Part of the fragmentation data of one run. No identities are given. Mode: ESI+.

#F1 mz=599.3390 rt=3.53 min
70.065:5 84.081:3 86.096:10 128.105:2 129.101:13 136.074:2 143.116:3 173.127:59 174.130:5 187.106:100 188.109:10 201.121:9 230.074:3 241.190:2 242.184:2 257.159:2 271.207:2 287.095:12 288.100:2 299.206:4 300.192:2 316.146:3 356.115:3 372.185:7 384.293:4 400.178:5 412.287:7 413.248:2 469.200:6 470.267:3 487.210:6 567.284:3 572.299:5 583.350:3 585.294:8 586.298:2

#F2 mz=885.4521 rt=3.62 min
129.101:18 183.149:11 186.121:10 211.142:9 215.138:5 287.167:7 300.116:11 371.153:17 395.187:5 413.202:9 416.204:5 425.236:5 454.189:10 456.239:7 472.200:14 484.233:12 504.267:5 557.290:5 561.284:6 567.275:7 585.281:18 662.332:7 762.389:13 762.883:5 763.394:7 781.403:5 818.938:5 819.439:7 828.911:12 829.410:8 866.472:7 876.445:5 876.950:6 882.473:19 883.477:15 885.456:100

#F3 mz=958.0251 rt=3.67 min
86.095:6 120.081:2 129.100:13 147.074:5 157.132:2 185.126:12 228.166:3 246.140:3 276.167:4 298.208:22 299.209:5 356.184:3 357.171:3 358.169:3 363.200:2 369.281:6 374.197:3 397.275:8 502.294:8 503.292:4 590.321:3 640.391:6 649.356:4 736.387:6 737.389:4 754.435:6 834.958:6 835.457:8 836.459:3 884.482:8 884.994:8 885.491:4 885.994:3 949.018:4 949.508:5 958.025:100

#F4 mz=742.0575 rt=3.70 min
70.066:5 86.095:4 129.100:7 157.094:4 169.131:7 183.146:6 185.091:5 186.120:3 197.126:6 203.064:4 211.142:6 237.132:3 254.159:4 274.101:5 298.171:3 300.114:10 343.160:3 357.136:3 371.152:8 413.196:3 425.234:9 426.236:3 454.187:8 455.261:3 472.200:9 472.282:100 473.287:26 474.288:4 484.234:3 585.281:5 704.028:8 704.363:9 704.694:5 739.440:4 740.440:6 742.057:22

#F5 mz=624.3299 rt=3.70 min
84.080:1 86.095:3 120.079:7 129.100:6 166.084:16 167.087:1 183.146:2 185.163:8 187.105:5 207.109:4 213.157:3 215.100:2 235.105:2 244.127:2 253.115:16 254.117:2 326.167:8 341.140:2 358.168:3 376.732:2 393.966:2 413.972:1 415.967:1 440.211:2 448.242:5 448.745:3 455.983:2 456.275:2 475.987:2 477.983:4 539.999:10 553.290:1 558.008:3 570.317:8 571.320:3 622.020:100

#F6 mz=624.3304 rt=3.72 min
86.096:1 120.079:3 129.100:2 166.084:5 185.162:2 187.105:1 207.109:1 253.115:4 326.167:2 393.964:2 413.972:2 415.968:1 448.241:1 448.744:1 455.982:2 475.987:2 477.983:4 539.998:11 541.003:1 558.008:4 570.317:2 622.020:100

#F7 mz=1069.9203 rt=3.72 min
110.070:18 120.079:8 130.064:4 159.089:14 175.104:5 233.125:5 240.093:5 261.119:5 318.142:4 324.125:7 349.157:15 377.151:34 378.155:6 420.196:5 435.219:6 448.187:17 449.190:5 492.239:4 563.213:51 564.216:18 1019.645:4 1019.899:6 1026.148:5 1026.396:6 1026.642:6 1050.909:6 1051.159:8 1051.414:8 1051.661:7 1065.164:7 1065.409:8 1065.664:8 1065.913:8 1066.164:7 1066.415:5 1069.919:100

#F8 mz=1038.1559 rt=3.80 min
110.070:13 120.079:10 129.100:4 130.062:10 136.073:6 159.088:25 166.058:5 175.105:12 176.077:4 183.146:9 221.099:58 222.102:5 233.121:8 235.139:5 249.094:91 250.099:13 261.120:7 292.137:5 318.142:5 320.129:32 321.135:6 435.157:100 435.218:9 436.159:16 532.208:6 645.286:5 987.126:5 994.130:4 994.377:5 994.613:5 1018.888:5 1019.394:8 1033.401:6 1033.645:7 1033.897:7 1038.155:65

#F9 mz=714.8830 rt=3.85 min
70.066:3 86.095:6 129.100:7 157.095:2 169.130:8 183.146:5 185.091:3 186.122:3 197.124:6 203.062:5 211.140:4 229.114:2 254.158:2 274.099:5 282.105:2 287.168:2 300.115:9 371.152:7 375.144:2 378.707:3 387.220:4 425.232:7 454.186:7 472.197:7 484.236:3 509.308:5 544.309:3 552.822:100 553.323:61 553.824:21 554.327:6 567.264:2 585.282:5 644.319:3 686.613:4 714.883:4

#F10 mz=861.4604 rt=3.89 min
120.076:10 129.099:22 136.074:8 159.088:8 171.111:6 173.128:8 175.086:8 249.095:9 300.150:34 300.187:8 315.185:7 316.162:7 318.106:7 354.199:7 355.200:9 360.156:6 365.098:20 417.177:8 431.190:21 432.193:8 482.246:6 502.261:10 509.151:9 530.257:18 613.292:18 631.303:16 697.294:48 698.298:11 699.306:9 712.356:10 730.366:11 858.420:7 858.917:15 859.345:100 859.911:6 861.460:25

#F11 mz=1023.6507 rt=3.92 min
110.069:13 120.081:10 129.103:7 130.063:13 136.075:7 138.060:5 155.078:10 159.089:25 166.059:6 176.077:9 183.145:6 221.100:62 222.101:7 249.094:100 250.097:17 261.119:5 281.147:6 292.137:11 320.131:29 321.136:6 378.195:9 435.157:78 435.218:6 436.159:21 532.207:5 994.384:6 994.898:5 1016.891:5 1018.895:10 1019.150:10 1019.388:9 1019.642:7 1019.893:5 1020.024:6 1020.141:5 1023.651:68

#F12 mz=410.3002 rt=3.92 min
110.069:1 114.091:2 120.080:1 126.124:3 129.101:2 147.116:2 157.101:2 159.117:1 175.105:1 206.189:2 253.192:8 271.200:9 395.278:7 396.281:3 396.320:11 397.309:1 408.285:23 410.300:100

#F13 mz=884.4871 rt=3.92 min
85.028:1 114.090:1 129.053:2 147.063:1 253.192:2 254.195:1 271.202:1 396.321:1 414.331:2 415.333:1 866.478:1 867.483:1 884.488:100

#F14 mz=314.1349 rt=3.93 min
89.040:1 91.054:4 93.068:5 103.053:12 104.056:1 117.031:20 118.034:2 121.063:71 122.066:5 134.034:3 145.026:86 146.030:7 149.058:15 150.060:1 162.027:1 177.052:100 178.056:8 179.059:1 194.079:1 314.133:3

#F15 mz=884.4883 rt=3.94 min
85.027:1 114.090:1 129.053:2 147.063:2 253.191:3 254.194:1 271.202:2 396.322:1 414.333:2 415.333:1 866.477:1 867.481:1 882.473:1 884.487:100

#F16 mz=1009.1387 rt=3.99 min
72.081:5 120.079:19 130.063:19 136.074:9 155.079:13 159.089:36 175.105:26 221.100:42 233.125:15 249.095:79 250.098:11 261.120:10 290.145:6 292.138:6 309.151:5 318.140:11 320.131:33 435.157:100 435.219:10 436.160:21 532.207:7 617.299:6 645.289:6 958.364:6 958.616:9 958.864:9 965.369:7 965.614:7 965.860:7 990.130:11 990.382:15 990.633:12 990.882:8 1004.880:8 1005.131:5 1009.136:87

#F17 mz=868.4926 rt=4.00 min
866.479:31 868.493:100

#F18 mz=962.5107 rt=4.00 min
120.079:12 187.069:11 201.123:11 204.085:18 215.135:13 229.116:15 276.130:24 318.111:18 328.181:58 357.175:16 375.183:20 401.199:42 417.178:12 441.265:19 456.245:15 475.248:16 504.244:14 514.228:17 522.250:20 532.237:33 533.243:12 588.332:20 603.310:18 613.295:25 631.303:37 632.307:16 714.340:32 715.338:17 716.384:12 732.347:30 733.351:13 813.402:28 831.418:27 845.432:14 868.495:14 962.507:100

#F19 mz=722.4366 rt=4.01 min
86.096:1 114.089:1 129.053:1 129.100:1 136.073:1 147.064:1 253.191:2 271.203:1 704.428:2 705.434:1 720.418:1 722.438:100

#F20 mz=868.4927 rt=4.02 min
866.477:2 868.494:100

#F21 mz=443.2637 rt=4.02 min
71.049:1 85.027:5 129.052:4 147.063:2 398.336:100 399.339:32 400.343:4

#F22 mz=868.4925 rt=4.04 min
868.493:100 868.888:1 868.988:1

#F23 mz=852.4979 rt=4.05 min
850.482:2 852.499:100

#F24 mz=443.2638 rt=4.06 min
71.047:2 84.078:3 85.028:6 129.052:6 129.102:5 130.058:2 136.072:4 398.335:100 399.338:35 400.345:4

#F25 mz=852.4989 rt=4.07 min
852.499:100 852.890:3 852.992:2

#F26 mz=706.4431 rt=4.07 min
706.443:100

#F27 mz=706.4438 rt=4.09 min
704.428:1 706.444:100

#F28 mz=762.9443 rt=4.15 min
86.096:53 120.079:11 129.101:15 141.100:16 169.095:48 173.126:96 174.129:11 187.141:57 201.121:30 215.136:32 226.117:12 245.183:51 252.132:100 253.135:17 258.106:12 270.142:84 271.145:14 287.095:16 346.230:12 355.232:15 365.215:18 383.224:18 412.287:19 469.198:17 487.209:15 496.307:14 514.319:75 515.321:23 572.296:17 631.851:34 632.354:22 640.857:21 641.358:27 688.392:16 688.895:14 698.380:11

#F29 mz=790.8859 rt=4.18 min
86.095:13 110.071:15 120.079:30 129.100:28 166.084:13 173.125:23 217.131:77 219.151:10 245.126:100 246.130:18 253.089:17 265.152:30 338.179:28 344.196:33 345.201:13 422.200:12 428.186:11 454.701:11 470.726:12 509.268:46 510.276:16 522.242:12 528.242:24 528.737:11 571.284:15 584.775:13 601.771:14 644.822:10 658.317:10 658.810:11 693.847:10 694.352:10 707.845:24 708.342:26 708.843:10 790.885:42

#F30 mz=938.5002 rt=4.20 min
189.072:1 380.329:1 894.511:6 895.515:3 896.515:1 938.500:100

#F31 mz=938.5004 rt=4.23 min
120.078:1 129.102:1 173.127:1 201.123:1 218.147:2 242.184:1 245.124:1 344.194:1 478.298:1 821.480:1 894.508:8 895.516:4 896.520:1 935.472:4 935.980:6 936.476:4 936.980:1 938.500:100

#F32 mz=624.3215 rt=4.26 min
120.079:1 129.100:2 173.127:3 201.053:1 245.127:2 344.195:1 393.968:2 413.973:1 415.970:2 455.981:2 460.174:2 475.987:2 477.985:5 488.166:1 540.001:11 541.003:1 558.011:3 622.023:100

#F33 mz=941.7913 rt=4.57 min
104.052:19 129.101:15 131.080:15 159.075:35 175.105:18 185.089:50 203.100:32 224.102:22 231.095:28 242.111:70 260.197:14 261.086:20 288.117:13 314.127:15 315.161:14 316.145:16 325.149:35 332.141:21 343.159:100 361.168:23 454.188:32 462.213:17 472.197:68 473.134:14 473.205:16 490.210:44 585.230:17 603.238:19 621.244:14 687.433:50 688.437:24 786.495:27 914.559:42 915.565:17 941.787:69

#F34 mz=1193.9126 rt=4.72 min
117.100:15 211.106:20 228.133:100 258.106:13 315.126:33 355.122:10 357.175:49 372.149:17 426.157:14 428.211:13 443.184:24 471.214:23 501.370:10 514.256:16 525.226:19 539.241:11 542.253:83 543.252:26 556.268:18 610.316:12 627.340:16 638.312:21 655.337:54 656.338:17 687.437:32 688.439:12 738.372:11 739.364:13 756.380:23 757.377:12 786.503:14 914.557:24 1013.628:17 1187.906:13 1188.249:10 1193.912:81

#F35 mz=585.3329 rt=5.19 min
81.069:5 115.038:2 123.116:34 124.119:5 145.048:3 202.105:38 216.119:4 228.121:3 284.186:3 324.214:23 325.221:8 331.182:6 350.229:4 371.215:100 372.219:22 373.217:4 397.231:6 538.336:5 558.017:3 585.332:41

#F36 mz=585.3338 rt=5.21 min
81.071:1 84.085:2 99.044:1 115.039:4 123.116:11 124.118:2 159.064:12 162.065:1 176.090:5 202.106:8 216.121:100 217.124:14 218.124:1 242.137:6 298.200:2 324.215:3 331.187:1 371.214:14 372.219:2 453.287:1 538.330:2 585.331:24

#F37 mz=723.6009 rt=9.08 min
365.103:3 723.600:100

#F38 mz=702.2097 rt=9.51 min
73.048:6 147.066:5 149.044:16 167.054:20 207.034:5 223.064:49 224.063:15 225.041:15 225.066:8 239.094:5 267.002:10 281.049:10 285.008:39 286.012:12 287.010:5 297.082:14 299.061:55 300.064:14 301.049:5 341.018:11 343.017:5 355.070:100 356.071:33 357.067:22 359.029:45 360.027:13 361.024:5 365.105:19 371.101:32 372.105:9 373.094:10 384.321:4 429.088:30 430.088:10 445.123:5

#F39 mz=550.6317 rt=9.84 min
365.107:3 550.627:100

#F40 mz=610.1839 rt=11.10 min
73.048:9 91.057:7 149.044:22 167.056:17 221.084:15 225.045:6 239.095:44 240.093:9 266.999:12 281.052:15 282.051:6 285.009:38 287.012:6 299.062:35 300.062:20 301.060:10 303.023:5 355.070:100 356.070:27 357.070:15 365.103:5 400.988:9 401.984:5 415.038:14 419.002:12 420.001:7

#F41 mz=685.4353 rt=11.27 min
685.435:100

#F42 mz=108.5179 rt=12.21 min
57.937:100 88.006:44 97.010:65 101.948:66 102.956:51 106.014:26

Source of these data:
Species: Solanum tuberosum
Mass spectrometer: maXis
Preparation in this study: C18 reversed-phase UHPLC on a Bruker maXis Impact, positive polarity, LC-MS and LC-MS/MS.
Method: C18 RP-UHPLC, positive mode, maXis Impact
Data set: Food potato 2018
Keywords: Food, potato
MassIVE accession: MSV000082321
